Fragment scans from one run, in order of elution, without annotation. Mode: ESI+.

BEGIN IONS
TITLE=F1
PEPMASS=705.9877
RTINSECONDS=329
644.011 100
705.980 23
645.012 16
646.000 13
622.030 13
532.018 11
602.024 11
185.045 9
422.135 9
536.061 9
542.911 9
616.169 9
219.105 8
449.055 8
105.063 8
467.975 8
508.861 8
418.149 8
677.998 8
365.133 7
557.025 7
703.295 7
245.075 7
577.926 7
635.378 7
645.795 7
322.163 6
684.100 6
581.986 6
624.216 6
364.160 6
681.308 6
331.952 6
477.968 6
536.776 6
703.965 6
END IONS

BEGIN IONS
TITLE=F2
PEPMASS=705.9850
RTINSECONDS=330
644.007 100
645.014 26
582.840 12
563.524 12
425.880 11
501.044 11
458.389 11
705.975 11
602.006 11
341.152 9
313.122 9
646.002 9
666.522 9
436.006 9
312.207 9
664.140 8
238.951 8
403.183 8
703.289 8
509.849 8
530.972 8
647.141 7
331.129 7
525.228 7
638.844 7
692.831 7
369.129 7
514.217 7
626.057 7
679.714 7
386.172 6
562.803 6
520.019 6
672.263 6
404.932 6
437.266 6
END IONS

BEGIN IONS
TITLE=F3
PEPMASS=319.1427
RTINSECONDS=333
319.138 100
277.126 38
163.061 33
146.034 16
231.122 13
233.141 12
108.055 9
136.048 9
148.049 9
214.094 8
291.026 8
199.970 8
203.940 8
118.037 7
147.039 7
204.114 7
300.148 7
151.084 7
181.044 7
257.085 7
140.031 7
178.063 7
236.019 7
150.893 7
274.135 7
171.097 6
259.125 6
246.119 6
281.070 6
161.133 6
189.120 6
213.131 6
203.134 6
219.108 6
278.134 6
159.051 5
END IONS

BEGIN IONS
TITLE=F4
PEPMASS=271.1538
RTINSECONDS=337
193.120 100
226.037 88
235.161 86
166.991 73
233.084 70
238.032 63
233.947 62
241.103 61
252.271 60
131.004 58
215.967 58
239.012 58
253.014 57
264.966 55
121.105 54
158.996 54
195.954 54
210.945 53
158.960 52
132.890 51
246.107 51
100.989 50
203.977 50
115.964 49
269.165 48
253.942 46
141.020 45
154.016 45
193.004 45
232.929 45
237.949 45
230.104 44
250.945 44
196.043 41
231.028 41
249.905 41
END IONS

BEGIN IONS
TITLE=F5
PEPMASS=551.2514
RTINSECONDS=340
551.243 100
305.089 26
438.162 15
277.091 15
364.204 14
323.097 13
533.228 10
342.131 10
419.183 10
378.970 9
205.126 9
408.190 9
463.144 9
524.973 9
437.170 9
530.628 9
353.398 9
420.143 9
435.088 9
182.052 8
279.055 8
283.124 8
422.161 8
516.553 8
228.079 8
339.097 8
356.874 8
148.071 8
309.095 8
440.781 8
181.122 8
281.922 8
295.100 8
295.193 8
489.850 8
307.160 8
END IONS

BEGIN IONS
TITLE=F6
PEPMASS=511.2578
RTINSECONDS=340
255.111 100
227.117 64
283.104 42
380.159 34
284.111 26
229.154 22
228.124 18
359.242 17
259.997 16
256.108 14
314.101 14
395.381 13
468.315 12
511.256 12
313.939 12
344.184 12
130.065 12
488.318 12
381.157 11
253.961 11
314.228 11
236.092 11
462.010 11
298.186 10
404.139 10
376.858 10
382.185 10
406.138 10
448.506 10
503.193 10
340.054 10
294.131 10
188.144 9
230.161 9
508.241 9
409.453 9
END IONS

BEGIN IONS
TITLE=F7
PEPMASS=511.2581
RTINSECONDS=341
255.112 100
283.109 64
227.118 59
380.165 33
284.110 31
229.153 21
256.114 20
130.065 20
304.154 19
509.103 17
402.984 14
358.127 13
476.082 12
279.844 12
314.207 12
455.126 12
261.093 12
364.973 12
350.001 12
353.164 11
228.118 11
424.448 11
438.995 11
381.163 11
267.118 11
229.030 11
427.664 11
492.810 11
209.111 10
467.286 10
468.104 10
153.015 10
352.131 10
422.961 10
301.170 10
317.032 10
END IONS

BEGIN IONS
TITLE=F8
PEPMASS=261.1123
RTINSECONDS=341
261.110 100
131.004 19
229.928 18
221.971 16
178.129 15
147.053 15
121.090 15
181.122 15
194.031 14
259.173 14
127.050 14
93.070 13
248.021 13
205.124 13
235.860 12
259.119 12
134.940 12
223.058 12
172.995 12
149.097 12
231.140 12
163.990 11
137.047 11
121.105 11
217.150 10
244.909 10
242.074 10
211.090 9
152.955 8
166.942 8
179.961 8
END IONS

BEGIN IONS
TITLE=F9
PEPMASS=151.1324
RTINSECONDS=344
135.105 100
151.130 39
134.096 32
120.080 21
136.106 17
128.019 7
101.033 5
119.044 5
148.112 4
93.076 4
123.100 4
END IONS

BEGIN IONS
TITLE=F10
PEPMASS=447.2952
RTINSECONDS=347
447.291 100
326.140 28
407.049 27
281.965 25
289.173 25
372.444 24
123.045 24
366.019 23
421.975 23
426.123 22
295.194 22
369.951 22
160.926 21
231.059 21
414.981 21
362.082 21
137.045 20
314.903 20
349.120 20
147.005 20
386.426 19
261.128 18
352.885 18
368.170 18
370.059 18
284.132 18
386.133 18
397.950 18
242.917 17
284.941 17
384.130 17
350.113 16
237.090 16
395.219 16
285.001 16
405.108 16
END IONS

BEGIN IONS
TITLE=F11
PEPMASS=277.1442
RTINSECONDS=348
277.141 100
256.011 17
84.957 16
184.091 15
245.131 15
105.069 15
165.096 15
184.948 15
213.936 15
248.963 15
99.985 14
248.128 14
149.011 14
197.065 14
213.962 13
173.131 13
236.175 13
230.971 13
231.065 12
123.115 12
225.149 12
236.937 12
143.083 12
169.036 12
250.951 12
251.039 12
133.982 12
240.007 11
204.937 10
156.895 10
259.125 10
243.209 10
160.994 9
207.110 9
145.959 8
110.057 8
END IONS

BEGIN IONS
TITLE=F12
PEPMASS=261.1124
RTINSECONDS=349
261.111 100
201.097 11
202.969 8
186.135 8
189.095 8
242.071 8
132.049 8
233.966 8
259.186 8
171.040 7
197.969 7
211.006 7
241.010 7
257.057 7
239.077 7
108.050 7
233.090 7
259.151 7
185.991 6
101.947 6
216.107 6
229.102 6
247.996 6
181.033 6
187.133 6
199.084 6
129.908 6
209.984 5
185.102 5
196.967 5
254.933 5
146.055 5
236.946 5
213.078 5
242.167 5
221.035 4
END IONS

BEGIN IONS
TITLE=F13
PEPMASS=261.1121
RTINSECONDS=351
261.110 100
180.017 8
227.074 8
151.045 8
243.234 7
164.935 7
240.047 7
218.937 7
259.154 7
131.006 7
231.019 6
214.121 6
119.088 6
191.980 6
217.910 6
162.133 6
240.201 6
147.050 6
200.956 6
242.158 6
189.134 5
134.937 5
201.060 5
258.917 5
158.945 5
250.938 5
259.193 5
206.924 5
259.106 4
259.039 4
100.991 4
200.925 4
160.977 4
234.081 4
187.923 4
219.803 4
END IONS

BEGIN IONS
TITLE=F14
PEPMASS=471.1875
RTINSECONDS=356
471.184 100
281.099 16
130.106 14
420.186 12
305.095 11
239.083 11
173.045 10
195.066 10
172.122 10
329.057 10
367.132 10
448.090 10
187.026 9
307.223 9
130.997 9
299.121 9
385.140 9
386.149 9
213.072 9
261.102 9
351.955 9
390.190 9
292.097 8
315.998 8
331.212 8
367.181 8
209.134 8
287.196 8
154.083 8
370.162 8
401.156 8
119.081 8
181.955 8
332.957 8
407.177 8
410.803 8
END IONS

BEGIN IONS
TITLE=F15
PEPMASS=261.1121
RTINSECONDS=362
261.109 100
205.087 22
150.029 22
188.141 21
258.120 21
203.049 21
164.036 20
189.972 19
166.069 19
252.935 19
121.099 19
170.944 18
204.950 18
241.032 18
130.079 17
171.043 17
180.046 17
238.038 17
259.173 17
195.092 16
175.074 16
234.932 16
253.090 16
239.949 14
181.084 13
174.990 13
237.099 13
256.958 13
248.090 13
139.013 12
238.951 12
200.076 12
114.918 11
219.862 9
116.000 9
198.080 8
END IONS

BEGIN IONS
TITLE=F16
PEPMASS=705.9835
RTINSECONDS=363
644.009 100
705.977 22
646.019 19
602.026 15
645.002 13
480.220 12
242.948 11
622.045 11
648.047 10
568.221 10
441.295 9
506.659 8
606.812 8
540.433 8
672.603 8
350.128 7
440.096 7
665.993 7
167.089 7
346.073 7
641.014 7
565.478 7
628.110 7
131.047 7
481.792 7
662.151 7
647.006 7
397.029 7
455.985 7
184.069 7
589.089 7
462.198 6
465.095 6
646.822 6
665.161 6
698.868 6
END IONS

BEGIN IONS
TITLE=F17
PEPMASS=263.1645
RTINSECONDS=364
263.162 100
261.112 24
118.037 21
208.059 20
229.145 19
151.076 17
137.969 16
220.935 15
217.056 15
162.962 15
251.096 14
257.053 14
136.928 14
198.955 14
218.013 13
182.902 12
194.919 12
231.903 12
252.192 12
143.062 11
128.985 11
179.966 11
198.910 11
205.903 11
140.034 11
192.916 11
209.045 11
236.120 11
238.942 11
152.047 10
178.998 10
222.081 10
153.005 10
211.139 9
162.115 9
188.953 8
END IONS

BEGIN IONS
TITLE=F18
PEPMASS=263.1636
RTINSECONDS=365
263.162 100
261.129 22
222.093 20
137.138 19
238.997 18
130.070 17
176.092 16
162.059 15
198.913 14
215.990 14
251.964 14
198.046 14
159.071 13
234.993 13
240.060 13
147.111 13
161.126 12
150.976 12
223.097 12
178.996 12
245.159 12
117.068 12
188.089 11
255.057 11
261.108 11
221.121 11
233.008 11
253.156 11
255.092 11
103.944 10
135.009 10
144.097 10
209.105 10
161.981 10
202.969 10
229.904 10
END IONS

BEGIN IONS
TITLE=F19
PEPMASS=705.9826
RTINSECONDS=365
644.009 100
645.016 44
664.167 19
646.017 17
602.013 16
669.206 13
621.965 13
602.969 12
628.614 12
306.829 12
605.141 11
653.159 11
534.003 11
336.682 11
391.036 11
507.017 11
555.931 11
658.122 11
286.168 10
514.736 10
643.203 10
413.976 10
560.675 10
563.582 10
629.178 10
344.169 10
457.095 10
667.174 10
646.493 9
387.056 9
451.944 9
624.047 9
705.983 9
683.991 9
665.197 9
340.212 9
END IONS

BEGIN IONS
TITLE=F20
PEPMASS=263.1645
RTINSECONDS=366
263.161 100
261.108 22
243.054 15
241.901 13
212.100 11
148.092 11
231.873 11
152.949 10
165.048 10
118.962 10
238.960 10
117.051 10
133.042 10
247.138 10
180.961 9
210.766 9
122.060 9
142.090 9
192.140 9
220.929 9
145.102 9
156.088 9
229.087 9
185.132 9
149.997 8
222.987 8
225.048 8
104.973 8
128.987 8
221.053 7
159.088 7
223.934 7
188.119 7
179.956 7
185.023 7
261.192 7
END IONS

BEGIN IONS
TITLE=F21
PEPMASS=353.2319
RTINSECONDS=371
353.230 100
339.992 6
334.659 6
249.091 5
325.185 5
244.023 5
331.126 5
319.148 5
332.021 5
333.146 5
346.051 5
274.134 5
305.043 5
181.017 4
348.127 4
229.160 4
205.096 4
182.060 4
168.031 4
241.193 4
257.089 4
311.040 4
344.239 4
329.195 4
217.878 4
235.130 4
224.099 4
240.877 4
277.101 4
205.173 3
331.216 3
267.085 3
131.963 3
310.009 3
312.186 3
128.887 3
END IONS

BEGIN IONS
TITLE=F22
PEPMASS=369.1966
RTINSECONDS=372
349.010 100
339.214 72
367.167 70
289.955 66
347.014 66
302.065 63
358.011 61
115.006 59
225.108 58
367.197 58
239.086 56
245.938 56
341.009 56
314.384 55
295.228 54
346.188 53
139.077 52
311.037 52
353.327 52
162.029 51
287.942 51
328.993 51
144.083 50
207.064 50
247.931 50
277.084 50
316.175 50
307.195 49
352.235 48
205.104 48
284.236 48
305.238 48
END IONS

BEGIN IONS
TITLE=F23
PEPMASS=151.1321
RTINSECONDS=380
135.104 100
134.096 32
120.081 16
136.106 13
151.131 11
132.084 4
END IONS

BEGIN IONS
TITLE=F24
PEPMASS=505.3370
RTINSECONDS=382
505.333 100
310.123 21
160.037 19
490.163 17
293.086 15
324.926 14
227.125 13
177.073 13
417.885 13
295.077 13
102.063 12
473.181 12
134.056 12
294.100 12
426.217 12
400.116 12
333.920 11
362.968 11
259.125 11
337.238 11
416.430 11
428.155 11
178.053 11
477.977 11
503.162 11
287.932 10
296.131 10
402.177 10
385.054 10
357.138 10
397.652 10
472.160 10
130.070 10
238.069 10
249.101 10
268.082 10
END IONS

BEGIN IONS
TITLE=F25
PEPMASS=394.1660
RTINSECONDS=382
348.005 100
358.006 95
349.005 85
313.953 70
312.791 60
288.134 60
378.308 60
328.091 55
338.943 55
334.137 53
252.941 52
330.984 52
329.984 51
178.089 50
351.116 50
370.036 49
351.149 48
329.957 48
266.120 46
241.143 45
258.101 44
333.953 44
351.970 44
359.934 44
248.912 44
346.918 44
394.172 44
END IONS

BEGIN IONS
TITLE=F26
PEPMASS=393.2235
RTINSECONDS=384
349.006 100
309.138 97
330.000 94
247.928 89
391.213 88
337.998 82
393.224 75
325.059 72
177.895 69
327.003 68
244.125 67
269.089 64
263.946 62
178.084 61
251.964 61
313.217 61
378.258 61
370.120 59
226.085 58
285.169 57
341.005 57
345.111 57
289.944 56
145.018 55
306.961 55
345.973 55
163.021 52
321.217 52
362.006 52
120.994 51
212.916 51
283.140 51
355.188 50
378.150 50
END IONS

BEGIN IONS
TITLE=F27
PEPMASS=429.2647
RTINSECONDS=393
429.263 100
372.129 15
391.453 14
344.934 14
168.057 13
310.142 13
346.106 13
364.137 13
92.945 13
215.149 13
327.032 13
383.205 13
397.069 12
415.131 12
211.947 12
156.083 11
247.160 10
95.084 10
235.933 10
149.048 10
346.136 10
411.114 10
387.201 10
400.005 10
136.075 9
319.215 9
275.100 9
313.196 9
317.195 9
331.205 9
121.057 9
283.806 9
349.878 9
397.144 9
268.929 9
373.193 9
END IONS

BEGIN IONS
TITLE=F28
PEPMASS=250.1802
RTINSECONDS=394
198.049 100
227.074 89
115.964 87
239.062 83
130.075 82
229.129 82
208.961 80
234.109 78
192.940 71
173.134 69
235.106 68
202.989 63
172.971 57
197.104 57
149.009 56
163.054 55
178.020 53
125.019 52
196.912 52
192.913 49
229.078 49
167.027 48
233.120 48
236.861 46
185.053 41
210.148 41
END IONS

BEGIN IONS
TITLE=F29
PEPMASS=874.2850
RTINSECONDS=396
874.273 100
872.292 9
670.453 8
721.212 8
550.160 8
713.565 8
778.974 7
837.259 7
250.177 7
806.078 7
615.179 7
762.757 7
661.189 7
815.257 7
646.144 6
780.163 6
572.961 6
577.166 6
859.284 6
251.134 6
753.404 6
709.202 6
251.033 6
301.180 6
616.226 6
726.590 6
816.263 6
311.086 5
648.301 5
856.824 5
812.214 5
643.995 5
701.232 5
722.217 5
782.928 5
619.219 5
END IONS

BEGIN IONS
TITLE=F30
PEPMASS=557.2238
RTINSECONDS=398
281.100 100
557.221 100
299.108 36
215.087 18
381.085 17
447.462 17
258.907 17
428.117 17
471.220 16
329.166 16
318.874 15
195.065 15
379.164 15
385.138 15
404.103 15
423.174 15
458.040 15
144.044 14
341.001 14
363.211 14
387.918 14
391.154 14
456.861 14
487.180 14
189.087 13
555.285 13
282.109 13
471.538 12
512.850 12
173.058 12
411.179 12
121.101 12
245.180 12
517.159 12
537.338 12
434.229 11
END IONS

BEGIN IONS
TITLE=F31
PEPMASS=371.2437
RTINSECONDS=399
338.993 100
321.049 73
369.166 69
302.166 62
160.987 61
181.025 58
360.006 54
136.935 53
296.950 53
329.213 53
247.930 52
310.093 52
338.071 51
281.241 50
302.944 50
338.002 50
355.952 50
348.036 50
212.927 49
364.144 49
219.049 48
285.088 48
END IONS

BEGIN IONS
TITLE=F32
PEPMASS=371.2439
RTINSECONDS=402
315.857 100
245.945 98
328.000 95
171.960 91
347.074 90
243.041 87
257.117 85
348.105 85
285.945 84
329.002 84
293.176 79
136.064 78
318.988 78
322.977 78
344.786 78
337.987 77
369.152 76
178.996 74
239.949 74
212.913 73
229.926 73
196.972 72
197.118 72
228.846 72
328.109 72
329.995 72
228.910 71
280.097 71
311.943 71
337.095 71
END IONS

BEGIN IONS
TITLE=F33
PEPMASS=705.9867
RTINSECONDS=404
644.014 100
705.984 26
563.543 25
645.015 21
623.505 15
419.840 14
243.954 13
176.066 12
351.116 12
488.076 11
533.190 11
588.142 11
591.196 11
652.162 11
373.135 11
505.222 11
557.776 11
525.297 11
327.223 10
541.526 10
662.812 10
589.219 10
634.621 10
183.144 10
276.879 10
493.800 10
582.020 10
306.954 10
369.163 10
424.218 10
424.251 10
564.532 10
520.154 9
552.885 9
329.206 9
352.179 9
END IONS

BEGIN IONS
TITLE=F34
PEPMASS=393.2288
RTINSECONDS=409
338.997 100
349.003 95
340.003 74
336.018 69
349.354 57
250.951 56
329.993 55
194.975 53
373.974 52
173.084 50
210.931 49
306.247 48
136.975 47
244.994 47
363.237 46
249.048 44
215.044 43
366.091 43
125.066 43
175.003 43
121.070 42
125.006 42
125.097 41
211.096 41
350.091 41
END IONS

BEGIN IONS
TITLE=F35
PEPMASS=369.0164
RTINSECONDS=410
273.132 100
329.997 80
307.014 73
325.066 65
349.000 60
191.922 59
236.126 59
297.999 59
332.808 59
259.237 57
278.773 55
287.193 54
227.091 52
347.964 51
369.014 51
290.022 50
288.983 50
328.203 50
337.998 50
172.127 49
231.927 49
328.989 49
333.978 49
107.084 48
157.092 48
237.004 48
358.007 48
142.995 47
367.209 46
END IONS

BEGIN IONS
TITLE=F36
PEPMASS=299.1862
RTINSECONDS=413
299.182 100
257.248 32
258.256 18
249.107 16
179.116 15
229.062 15
253.103 14
97.105 13
250.938 13
187.149 13
151.074 13
178.916 12
275.107 12
277.111 12
160.997 12
173.134 12
180.931 12
176.047 11
147.911 11
244.094 11
188.923 11
240.118 11
109.114 11
133.099 11
256.993 11
184.934 10
257.909 10
278.919 10
196.107 9
202.964 9
239.108 9
275.258 9
185.067 9
228.034 8
279.125 8
210.108 8
END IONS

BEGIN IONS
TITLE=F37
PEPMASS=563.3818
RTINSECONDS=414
563.377 100
287.867 20
409.224 15
448.494 15
480.111 14
208.956 14
278.929 14
380.906 14
348.049 13
445.267 13
530.207 13
277.160 13
457.176 13
330.134 13
561.354 12
478.155 12
416.856 12
435.100 12
307.014 11
230.947 11
368.143 11
276.869 11
243.231 11
500.011 11
314.920 10
369.182 10
501.480 10
477.068 10
332.391 9
489.097 9
385.159 9
179.953 9
391.253 9
393.938 9
448.945 9
466.994 8
END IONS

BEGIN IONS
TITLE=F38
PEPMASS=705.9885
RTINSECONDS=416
644.014 100
645.009 35
563.537 21
308.291 19
174.052 17
513.383 17
527.479 16
441.141 15
360.164 15
581.952 15
625.549 15
455.970 14
642.033 14
644.186 14
341.112 13
424.190 13
549.638 13
664.156 13
171.102 13
345.211 13
565.540 13
572.880 13
303.145 13
374.036 13
486.056 13
361.071 12
124.062 12
293.221 12
569.541 12
299.104 12
663.397 12
704.171 12
273.117 11
326.201 11
561.076 11
564.539 11
END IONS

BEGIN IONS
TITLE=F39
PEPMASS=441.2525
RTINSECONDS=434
298.177 100
441.246 46
239.148 22
169.074 19
170.081 18
299.180 15
236.940 14
193.995 13
312.203 12
296.193 11
129.102 11
324.163 11
357.420 11
156.080 11
213.003 11
307.111 11
154.066 11
275.229 11
144.078 10
392.908 10
241.152 10
333.949 10
383.969 10
129.052 10
250.110 10
330.170 10
167.037 10
251.951 10
273.077 10
405.212 10
411.954 9
195.092 9
232.197 9
232.968 9
317.915 9
439.237 9
END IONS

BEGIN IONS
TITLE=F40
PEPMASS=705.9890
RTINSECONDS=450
644.010 100
474.213 20
268.069 14
602.028 13
607.028 13
642.840 13
685.960 13
184.076 12
485.482 12
330.080 11
353.162 11
631.607 11
199.098 11
332.032 11
653.277 11
591.182 11
618.130 11
631.172 11
662.229 11
446.175 11
592.940 11
290.989 10
624.669 10
646.024 10
693.864 10
645.010 10
223.004 10
396.839 10
598.813 10
702.124 10
475.015 9
513.378 9
387.088 9
704.430 9
559.310 9
563.523 9
END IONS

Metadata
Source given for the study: mixed oral bacterial isolates
MS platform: maXis
Material: biofilm extract
Study: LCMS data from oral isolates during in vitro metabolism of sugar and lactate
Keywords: oral bacteria
